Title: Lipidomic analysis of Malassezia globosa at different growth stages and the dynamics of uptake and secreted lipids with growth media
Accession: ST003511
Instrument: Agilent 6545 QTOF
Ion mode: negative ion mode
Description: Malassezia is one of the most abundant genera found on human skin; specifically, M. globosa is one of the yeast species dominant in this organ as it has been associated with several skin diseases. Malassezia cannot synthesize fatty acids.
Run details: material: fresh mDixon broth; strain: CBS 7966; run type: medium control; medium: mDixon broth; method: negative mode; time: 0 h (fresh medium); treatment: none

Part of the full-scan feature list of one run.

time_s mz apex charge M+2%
93 928.617 7.1e3 1 24
93 758.491 4.3e3 1 26
93 897.556 4.2e3 1 32
93 471.253 2.0e4 1 35
93 325.185 8.8e3 1 6
93 311.170 6.8e3 1 -
93 761.468 5.4e3 1 20
93 313.239 2.9e4 1 5
93 112.986 1.2e4 - -
93 339.201 5.4e3 1 18
93 749.521 3.5e3 1 22
94 311.224 1.3e4 1 -
95 377.270 5.8e3 - -
96 215.166 6.0e3 1 -
97 449.293 8.4e3 1 -
101 119.036 5.6e3 - -
105 389.271 5.1e4 1 4
106 435.276 6.3e3 1 -
107 451.308 3.0e4 1 6
107 497.313 4.7e3 1 -
111 369.266 5.3e3 1 -
111 297.154 4.0e3 - -
111 309.175 3.5e3 - -
112 805.561 7.7e3 1 18
112 437.293 3.7e5 1 6
112 391.287 1.8e5 1 5
112 783.580 1.4e5 1 15
112 311.170 2.0e4 1 7
112 339.201 1.5e4 1 6
112 809.577 7.8e3 1 -
112 435.294 7.7e3 1 -
112 427.263 7.6e3 1 36
112 265.149 6.6e3 1 -
112 293.180 4.6e3 - -
112 827.587 4.1e3 1 22
112 481.299 4.0e3 1 -
112 1183.859 4.0e3 1 45
112 229.181 3.9e3 1 -
112 325.186 2.4e4 1 -
114 465.287 9.0e3 1 9
114 134.865 1.2e4 - -
114 136.862 4.7e3 - -
114 419.282 6.7e3 1 -
114 293.213 5.3e3 1 -
115 447.313 9.3e3 1 -
115 315.255 7.4e3 1 -
115 313.239 3.5e3 1 -
119 269.213 5.2e3 1 -
120 311.224 9.4e3 1 -
120 703.463 6.7e3 - -
120 309.175 6.0e3 1 -
120 479.301 4.0e3 - -
120 731.495 4.9e3 - -
120 839.605 3.8e3 1 -
121 436.297 5.4e3 - -
121 340.205 5.4e3 - -
121 810.580 2.6e4 - -
121 1183.860 1.8e4 - -
121 454.282 1.7e4 1 -
121 1185.865 5.8e3 - -
121 812.579 4.0e3 - -
121 1182.862 3.8e3 - -
121 783.593 5.0e5 - -
121 784.590 5.0e5 - -
121 551.287 7.7e3 1 -
121 828.590 6.4e3 1 -
121 550.290 4.1e3 - -
121 791.566 4.0e3 - -
121 507.295 3.5e3 - -
122 391.294 5.0e5 - -
122 392.292 4.8e5 1 3
122 437.293 4.1e5 1 6
122 785.588 4.0e5 1 4
122 783.696 1.3e5 - -
122 391.393 1.0e5 - -
122 427.264 9.8e4 1 31
122 783.727 9.3e4 1 -
122 579.299 8.0e3 - -
122 489.185 4.9e3 1 77
122 555.298 3.4e3 - -
122 1184.863 1.4e4 - -
122 481.299 6.7e3 1 -
122 578.301 5.6e3 - -
122 391.369 1.1e5 - -
123 805.561 1.4e4 1 -
123 827.587 1.3e4 - -
123 808.579 1.1e4 - -
123 463.289 6.2e3 1 -
123 505.293 4.0e3 - -
123 826.589 3.5e3 - -
123 809.577 4.9e4 - -
123 813.590 1.2e4 1 22
123 811.580 1.1e4 - -
123 434.297 4.6e3 - -
123 435.294 1.8e4 - -
123 467.303 1.2e4 1 -
124 265.149 7.4e3 1 -
124 293.180 5.7e3 - -
124 518.350 4.2e3 - -
124 297.154 5.6e3 - -
124 325.185 3.3e4 1 -
124 311.170 3.2e4 1 5
124 339.201 2.3e4 - -
124 717.479 7.9e3 1 -
124 369.266 5.7e3 1 -
124 505.280 3.6e3 - -
125 852.600 1.0e4 1 20
125 704.467 3.8e3 - -
125 460.308 6.2e3 1 -
126 112.986 1.1e4 - -
126 313.240 3.9e3 1 -
126 430.298 6.9e3 1 9
126 343.286 5.9e3 1 -
127 315.255 4.0e4 1 2
133 334.240 1.9e4 1 5
135 358.240 4.0e3 1 -
139 248.972 3.7e3 - -
144 132.868 1.0e4 - -
147 295.229 1.7e4 1 -
147 119.036 4.4e3 - -
153 310.240 9.9e3 1 -
160 243.197 4.0e3 1 -
161 293.213 1.1e4 1 -
164 295.229 1.2e4 1 -
168 465.288 2.3e4 1 6
171 293.213 4.6e3 1 -
172 419.282 1.7e5 1 5
172 455.259 5.4e3 1 36
172 325.186 3.9e3 1 -
172 839.570 1.3e4 1 16
172 298.242 6.4e3 1 -
173 297.244 1.4e4 - -
173 463.289 3.9e3 1 -
180 293.213 1.3e4 1 -
182 336.256 4.8e4 1 4
182 360.256 6.8e3 1 18
190 250.146 4.2e3 - -
190 123.902 3.4e3 - -
195 336.256 3.8e3 - -
197 297.245 2.4e4 1 3
198 324.255 4.6e3 1 -
198 386.271 5.2e3 1 -
205 421.298 9.6e3 1 10
205 375.292 5.3e3 1 -
209 297.245 5.9e3 1 -
209 295.229 1.3e4 - -
213 336.256 3.7e3 - -
216 435.313 1.0e4 - -
219 982.990 3.4e3 - -
225 312.256 1.5e5 1 2
225 112.986 1.2e4 - -
225 625.518 7.1e3 1 9
228 295.229 9.4e3 1 -
236 170.833 3.8e3 - -
242 299.260 1.3e4 1 -
246 271.229 1.9e4 1 -
255 338.272 1.2e5 1 3
255 677.551 3.6e3 1 15
256 297.245 3.6e3 - -
257 269.213 3.5e3 1 -
267 326.272 6.3e3 - -
268 338.271 6.2e3 1 -
268 271.229 9.5e3 1 -
281 297.244 8.5e3 - -
286 326.271 4.2e3 1 -
288 313.240 1.7e4 1 3
298 352.287 3.5e3 1 -
305 297.245 7.4e3 1 -
316 797.559 7.9e3 1 17
318 301.218 1.9e4 1 4
330 277.218 2.4e4 1 3
346 357.266 3.6e4 1 5
346 255.234 4.2e4 1 3
346 227.202 1.4e4 1 -
352 202.019 3.5e3 - -
353 793.497 3.4e3 - -
355 340.287 5.8e4 1 3
356 401.292 5.5e4 1 5
358 131.014 4.5e3 - -
360 158.012 6.1e3 - -
361 445.319 5.0e4 1 6
364 489.345 4.5e4 1 6
365 753.504 3.7e3 1 22
365 533.372 3.7e4 1 7
366 709.477 6.9e3 1 14
366 577.398 2.6e4 1 9
366 665.450 1.1e4 1 14
367 621.424 1.8e4 1 10
368 159.009 8.7e3 - -
372 327.234 4.5e4 1 4
373 303.234 1.2e4 1 -
373 339.202 4.2e3 1 -
373 253.218 1.0e5 1 2
373 311.170 4.4e3 - -
373 325.185 7.2e3 1 -
375 299.260 7.9e3 1 -
383 203.016 3.7e3 - -
384 204.018 4.0e3 - -
386 311.170 4.2e3 1 -
386 339.201 5.3e3 1 -
387 253.218 6.1e3 - -
387 325.185 6.0e3 1 -
387 241.218 3.5e3 - -
389 303.234 9.6e4 1 3
392 205.014 5.1e3 1 -
393 299.260 5.4e3 1 -
394 822.591 3.9e3 1 19
394 203.017 4.5e3 - -
398 368.318 6.8e3 1 -
399 133.011 3.6e3 - -
399 439.251 1.7e4 1 13
399 438.254 1.2e4 - -
399 293.179 9.5e3 1 -
399 559.475 6.4e3 1 -
399 337.207 4.5e3 1 -
399 297.153 4.1e3 1 -
400 279.235 4.1e5 1 3
400 325.185 3.5e4 1 6
400 339.201 3.3e4 1 5
400 311.169 2.4e4 1 6
400 423.295 8.0e3 1 11
400 411.239 7.4e3 - -
400 483.259 4.7e3 1 -
400 395.264 4.6e3 1 -
400 673.487 3.9e3 1 31
400 437.258 3.7e3 - -
400 409.279 6.6e3 1 19
400 265.149 5.1e3 1 -
400 482.261 3.8e3 - -
400 303.234 9.0e3 1 -
400 421.228 5.3e3 1 -
402 241.218 5.8e3 1 -
402 329.250 4.3e4 1 4
403 341.271 3.9e3 1 -
409 205.014 5.6e3 - -
411 394.334 3.8e3 - -
413 781.564 1.1e4 1 16
416 267.234 1.8e4 1 3
419 461.118 7.8e3 1 28
420 781.564 1.4e4 1 19
423 305.250 1.4e4 1 -
423 130.996 5.0e3 - -
424 130.017 5.3e3 - -
424 204.018 5.1e3 - -
424 158.012 8.8e3 - -
426 159.009 1.1e4 1 -
430 131.014 6.2e3 - -
431 283.265 5.9e3 - -
431 202.019 4.4e3 - -
433 203.016 4.2e3 - -
433 429.324 3.8e3 1 -
435 487.310 4.2e3 - -
435 473.350 3.5e3 1 -
438 382.335 5.7e3 1 -
439 305.250 2.2e4 1 7
439 413.257 7.4e3 - -
439 423.295 6.2e3 1 -
439 459.258 5.6e3 1 13
439 443.247 3.8e3 - -
439 309.175 3.5e3 1 -
440 255.234 3.1e5 1 2
440 325.186 3.7e4 1 4
440 311.170 2.6e4 1 6
440 597.475 1.7e4 1 12
440 624.490 8.5e3 - -
440 583.478 7.6e3 1 10
440 337.207 7.3e3 1 -
440 437.311 7.1e3 1 10
440 458.261 6.0e3 - -
440 511.475 5.8e3 1 14
440 641.482 5.8e3 1 -
440 669.495 5.6e3 1 -
440 389.252 5.3e3 1 18
440 668.498 5.0e3 - -
440 388.248 4.9e3 - -
440 401.235 4.6e3 1 19
440 793.714 4.4e3 1 23
440 429.249 3.7e3 - -
440 341.233 3.5e3 - -
440 139.007 3.5e3 - -
440 130.017 3.4e3 - -
440 323.222 3.4e3 1 41
440 415.251 3.3e4 1 9
440 339.201 2.7e4 1 6
440 414.254 2.2e4 - -
440 387.239 1.9e4 - -
440 625.487 1.6e4 1 22
440 386.242 8.9e3 - -
440 159.008 8.3e3 - -
440 596.478 7.3e3 - -
440 373.242 7.2e3 1 -
440 158.012 6.6e3 - -
440 265.149 6.5e3 1 -
440 409.279 6.3e3 1 7
440 130.997 4.5e3 - -
440 421.228 4.3e3 1 -
440 640.485 4.0e3 - -
440 133.012 3.9e3 - -
440 457.299 3.4e3 1 53
440 430.250 3.4e3 - -
440 293.180 1.1e4 1 -
440 297.154 5.2e3 1 -
440 381.233 4.2e3 - -
440 457.264 3.7e3 - -
441 355.287 3.8e3 1 -
445 158.012 7.2e3 - -
445 130.017 4.2e3 - -
446 204.018 3.6e3 - -
446 159.008 1.1e4 - -
446 202.019 3.6e3 - -
447 487.310 4.6e3 - -
447 203.016 3.6e3 - -
448 130.996 4.1e3 - -
448 205.014 6.1e3 - -
450 313.080 4.7e3 - -
451 327.291 5.2e3 1 -
452 437.311 1.0e4 1 -
452 337.206 8.0e3 1 -
452 130.996 5.1e3 - -
452 482.279 3.4e3 - -
452 485.274 7.6e3 1 -
452 409.279 5.7e3 1 -
452 693.550 4.9e3 1 -
452 457.279 4.9e3 - -
452 105.017 4.1e3 - -
452 398.261 3.4e3 - -
452 325.185 6.2e4 - -
452 311.170 4.7e4 1 5
452 441.267 4.7e4 1 -
452 563.507 4.5e4 1 10
452 440.270 3.3e4 - -
452 676.522 2.8e4 - -
452 413.254 2.6e4 - -
452 635.509 2.2e4 1 10
452 293.179 1.6e4 1 7
452 648.509 1.5e4 - -
452 399.257 1.2e4 1 10
452 415.267 1.2e4 1 -
452 720.528 1.1e4 - -
452 693.514 9.6e3 1 14
452 327.255 9.2e3 1 -
452 439.273 8.0e3 - -
452 297.154 7.8e3 1 -
452 484.277 7.5e3 - -
452 675.525 6.9e3 - -
452 692.516 6.4e3 - -
452 469.262 6.2e3 - -
452 133.012 6.0e3 - -
452 634.513 5.7e3 - -
452 131.014 4.9e3 - -
452 468.265 4.7e3 - -
452 691.552 3.9e3 1 -
452 929.802 3.5e3 1 25
452 367.248 3.5e3 1 -
452 327.184 3.4e3 - -
452 425.259 3.4e3 - -
453 281.253 5.0e5 - -
453 282.253 3.2e5 1 1
453 339.201 4.6e4 1 5
453 677.519 4.3e4 1 19
453 871.761 3.8e4 1 17
453 649.506 3.4e4 1 15
453 721.526 1.5e4 1 12
453 412.257 1.4e4 - -
453 915.768 9.5e3 1 23
453 265.148 8.3e3 1 -
453 870.763 8.1e3 - -
453 745.612 7.6e3 1 17
453 423.295 7.2e3 1 11
453 414.266 7.1e3 - -
453 381.234 5.3e3 1 -
453 421.228 4.8e3 - -
453 451.293 4.8e3 - -
453 275.169 4.2e3 - -
453 353.202 4.0e3 1 -
453 427.251 4.0e3 - -
453 309.175 4.0e3 1 -
453 369.264 3.7e3 1 48
453 130.000 3.5e3 - -
453 387.255 3.4e3 1 -
453 451.327 1.0e4 - -
453 349.237 7.9e3 1 -
453 457.262 5.6e3 - -
453 353.252 4.9e3 1 -
453 395.263 4.1e3 - -
453 914.769 4.0e3 - -
453 719.531 3.8e3 - -
453 326.189 1.2e4 - -
453 483.278 4.9e3 - -
453 750.533 4.6e3 1 19
453 443.301 4.3e3 1 -
453 456.276 4.0e3 - -
453 455.265 3.8e3 - -
456 313.079 8.4e3 1 18
456 165.041 4.2e3 - -
456 239.060 3.5e3 1 -
462 281.250 7.9e4 1 -
462 441.267 3.5e3 1 -
463 726.533 6.5e3 1 20
463 313.079 3.9e3 - -
